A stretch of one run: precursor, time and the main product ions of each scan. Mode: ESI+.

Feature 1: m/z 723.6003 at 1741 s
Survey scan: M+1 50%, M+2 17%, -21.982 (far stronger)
59.0493   24 / 59.0606   41 / 183.9309   14 / 280.1645   14 / 609.5355   15 / 723.5994   999

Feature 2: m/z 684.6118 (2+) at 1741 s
100.1120   259 / 105.0697   583 / 117.0694   203 / 131.0853   280 / 356.3024   110 / 382.3855   262 / 383.3893   333 / 384.3249   777 / 384.3919   117 / 385.3284   999 / 386.3413   140 / 401.3534   215 / 402.3553   324 / 648.6383   463

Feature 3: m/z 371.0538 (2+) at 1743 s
57.0701   74 / 71.0854   94 / 101.0596   137 / 111.0440   164 / 116.9679   438 / 118.9838   34 / 129.0545   289 / 134.9784   35 / 147.0653   127 / 184.8555   36 / 195.0359   999 / 268.9496   75 / 310.9955   54 / 329.0073   37

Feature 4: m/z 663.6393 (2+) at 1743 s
57.0701   44 / 100.1120   514 / 117.1385   105 / 302.1701   41 / 327.0770   60 / 351.1527   44 / 364.3564   230 / 381.3830   999 / 383.1397   131 / 439.2025   374 / 495.2662   589 / 551.3289   282 / 607.3920   81 / 645.6266   321

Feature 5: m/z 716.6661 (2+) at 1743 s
105.0698   576 / 117.0696   117 / 122.0964   88 / 131.0853   147 / 145.1012   61 / 355.2984   100 / 358.3099   228 / 375.3358   64 / 384.3256   751 / 386.3411   999 / 387.3443   64 / 401.3522   400 / 403.3676   242 / 667.6146   122

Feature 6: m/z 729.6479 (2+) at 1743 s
105.0698   613 / 117.0697   269 / 122.0964   95 / 131.0855   301 / 145.1012   118 / 355.2975   150 / 383.3306   85 / 384.3252   999 / 385.3298   167 / 386.3409   563 / 401.3524   485 / 412.3572   750 / 429.3829   329 / 693.6220   88

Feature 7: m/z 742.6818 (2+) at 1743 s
58.0653   873 / 74.0963   150 / 100.1122   68 / 105.0696   360 / 131.0856   85 / 145.0999   72 / 225.9627   66 / 250.0137   72 / 384.3257   599 / 386.3416   999 / 401.3502   336 / 403.3673   189 / 414.2628   69 / 414.3709   96

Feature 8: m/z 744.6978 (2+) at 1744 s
59.0606   131 / 60.0809   169 / 105.0698   457 / 117.0698   82 / 122.0963   66 / 131.0852   121 / 145.1007   39 / 355.2982   77 / 384.3255   706 / 386.3410   999 / 399.3369   48 / 401.3515   324 / 403.3683   262 / 667.6104   115

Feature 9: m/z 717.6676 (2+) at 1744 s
105.0698   999 / 117.0697   209 / 122.0962   192 / 131.0856   270 / 372.3250   294 / 382.3095   214 / 384.3255   979 / 385.3284   233 / 386.3412   290 / 387.3437   345 / 399.3378   169 / 400.3212   165 / 401.3520   368 / 417.3468   307

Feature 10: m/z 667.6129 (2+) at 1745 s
100.1119   496 / 101.1154   124 / 105.0697   961 / 117.0698   163 / 131.0854   144 / 355.2996   123 / 381.3831   122 / 382.3865   268 / 383.3935   280 / 384.3260   416 / 384.4020   381 / 385.4052   232 / 386.3410   999 / 649.6509   363

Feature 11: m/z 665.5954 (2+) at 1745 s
83.0854   49 / 100.1119   979 / 117.1384   190 / 364.3567   244 / 366.3725   226 / 381.3832   989 / 383.3988   999 / 384.3247   50 / 647.6438   667

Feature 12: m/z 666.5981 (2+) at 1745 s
55.0544   32 / 83.0854   55 / 100.1119   999 / 101.1153   159 / 117.1385   193 / 364.3552   118 / 365.3597   156 / 366.3730   96 / 367.3760   152 / 381.3831   453 / 382.3866   627 / 383.3988   485 / 384.4020   642 / 648.6467   711

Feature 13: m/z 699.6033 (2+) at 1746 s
105.0698   791 / 117.0694   195 / 122.0964   88 / 131.0851   261 / 145.1010   112 / 355.2990   137 / 382.3107   350 / 384.3253   999 / 399.3362   293 / 400.3168   114 / 400.3568   162 / 401.3518   320 / 417.3454   166 / 663.5839   110

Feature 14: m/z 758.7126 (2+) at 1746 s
58.0652   87 / 74.0963   999 / 91.9919   63 / 105.0699   340 / 117.0697   55 / 122.0962   57 / 131.0854   99 / 355.2979   93 / 384.3260   530 / 386.3411   160 / 401.3517   294 / 414.3726   386 / 431.3983   97 / 661.5835   38

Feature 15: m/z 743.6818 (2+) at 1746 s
58.0653   360 / 59.0605   999 / 74.0970   64 / 105.0697   221 / 354.9245   73 / 384.3254   205 / 385.3289   173 / 386.3406   203 / 387.3437   220 / 402.3554   98 / 487.4317   73 / 507.9160   67 / 693.1534   72 / 737.5562   73

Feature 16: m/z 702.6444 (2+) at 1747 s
105.0697   335 / 106.0730   58 / 117.0697   179 / 131.0854   209 / 132.0887   63 / 145.1008   80 / 355.2976   112 / 356.3017   118 / 358.3098   85 / 384.3253   767 / 385.3287   999 / 401.3517   344 / 402.3552   501 / 666.6028   130

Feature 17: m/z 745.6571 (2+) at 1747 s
60.0810   114 / 105.0698   386 / 117.0699   124 / 122.0963   98 / 131.0851   148 / 355.3012   104 / 384.3253   999 / 385.3283   322 / 386.3405   397 / 387.3445   445 / 401.3520   541 / 402.3570   146 / 404.3688   136 / 665.5984   182

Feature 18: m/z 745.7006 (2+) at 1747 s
60.0809   135 / 105.0698   400 / 117.0696   73 / 131.0855   156 / 355.2993   173 / 384.3254   999 / 385.3289   377 / 386.3410   450 / 387.3447   472 / 401.3529   683 / 402.3542   168 / 403.3691   135 / 404.3709   106 / 665.5980   182

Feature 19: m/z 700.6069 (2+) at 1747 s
105.0698   999 / 106.0731   279 / 117.0699   225 / 122.0963   224 / 131.0854   244 / 145.1014   192 / 384.3247   725 / 385.3275   771 / 386.3412   879 / 399.3365   194 / 401.3588   514 / 402.3544   293 / 403.3648   209 / 664.5831   277

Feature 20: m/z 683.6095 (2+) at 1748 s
100.1119   475 / 101.1153   157 / 105.0697   339 / 117.0700   152 / 131.0853   213 / 355.2990   156 / 365.3594   159 / 366.3621   114 / 381.3830   334 / 382.3863   775 / 383.3897   500 / 384.3253   999 / 401.3513   300 / 647.6348   791

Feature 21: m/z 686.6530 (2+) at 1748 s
105.0697   793 / 106.0731   155 / 117.0696   116 / 122.0964   83 / 131.0854   171 / 356.3036   90 / 384.3254   346 / 385.3287   523 / 386.3410   812 / 387.3443   999 / 401.3519   105 / 402.3551   154 / 403.3669   97 / 404.3701   133

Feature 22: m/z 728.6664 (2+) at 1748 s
105.0699   418 / 117.0698   128 / 131.0854   143 / 145.1011   73 / 215.0557   53 / 323.1939   52 / 355.2993   109 / 367.3001   49 / 382.3866   51 / 384.3257   999 / 386.3412   439 / 401.3528   413 / 647.6360   56 / 665.5987   80

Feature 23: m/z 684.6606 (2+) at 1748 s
100.1119   197 / 105.0698   587 / 117.0698   272 / 131.0855   301 / 355.2998   176 / 356.3020   152 / 382.3869   385 / 383.3899   312 / 384.3256   804 / 385.3287   999 / 386.3401   234 / 401.3532   263 / 402.3545   286 / 648.6362   459

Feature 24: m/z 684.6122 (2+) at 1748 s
100.1120   281 / 105.0696   466 / 117.0695   218 / 131.0851   357 / 355.2978   168 / 356.3021   165 / 382.3864   278 / 383.3893   307 / 384.3250   808 / 385.3290   999 / 386.3413   245 / 401.3522   253 / 402.3545   300 / 648.6370   438

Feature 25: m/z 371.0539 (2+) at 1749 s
57.0700   68 / 71.0855   91 / 101.0596   161 / 111.0440   211 / 116.9678   464 / 118.9831   32 / 129.0545   253 / 147.0650   176 / 184.8557   41 / 195.0359   999 / 268.9493   62 / 310.9960   59 / 329.0072   43

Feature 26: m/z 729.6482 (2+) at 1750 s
105.0698   447 / 117.0698   226 / 122.0963   70 / 131.0854   316 / 145.1006   144 / 355.2990   172 / 384.3255   999 / 385.3298   168 / 386.3409   370 / 387.3443   111 / 401.3524   389 / 403.3675   81 / 412.3567   656 / 429.3845   293

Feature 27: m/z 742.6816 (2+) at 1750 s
58.0653   893 / 60.0811   122 / 74.0965   127 / 91.9912   134 / 105.0698   379 / 117.0700   94 / 131.0856   147 / 263.8874   80 / 355.2984   98 / 384.3253   705 / 386.3412   999 / 401.3530   402 / 403.3680   214 / 697.9523   87

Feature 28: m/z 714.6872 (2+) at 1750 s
105.0698   698 / 106.0732   68 / 117.0696   55 / 122.0961   56 / 131.0856   103 / 384.3249   233 / 385.3295   213 / 386.3409   999 / 387.3451   59 / 401.3520   76 / 402.3556   64 / 403.3672   195 / 414.3724   312 / 415.3752   337

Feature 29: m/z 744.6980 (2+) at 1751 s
59.0606   130 / 60.0809   152 / 105.0698   430 / 117.0696   71 / 122.0963   75 / 131.0854   109 / 145.1010   43 / 355.3000   94 / 367.2990   37 / 384.3256   624 / 386.3411   999 / 401.3518   307 / 403.3673   213 / 667.6132   101

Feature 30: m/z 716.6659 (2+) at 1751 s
105.0698   457 / 117.0698   95 / 122.0966   85 / 131.0852   112 / 355.2981   112 / 358.3093   239 / 375.3358   63 / 384.3256   758 / 386.3411   999 / 387.3444   64 / 388.3481   57 / 401.3521   337 / 403.3670   222 / 667.6102   84

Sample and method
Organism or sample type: Homo sapiens
MS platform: Thermo Q Exactive Orbitrap
Genotype: wild type
Strain: A549
Method: reversed phase C30, positive mode
Time: 24 hours
Treatment: 13C3 serine tracer
Material: lung cancer cells
Data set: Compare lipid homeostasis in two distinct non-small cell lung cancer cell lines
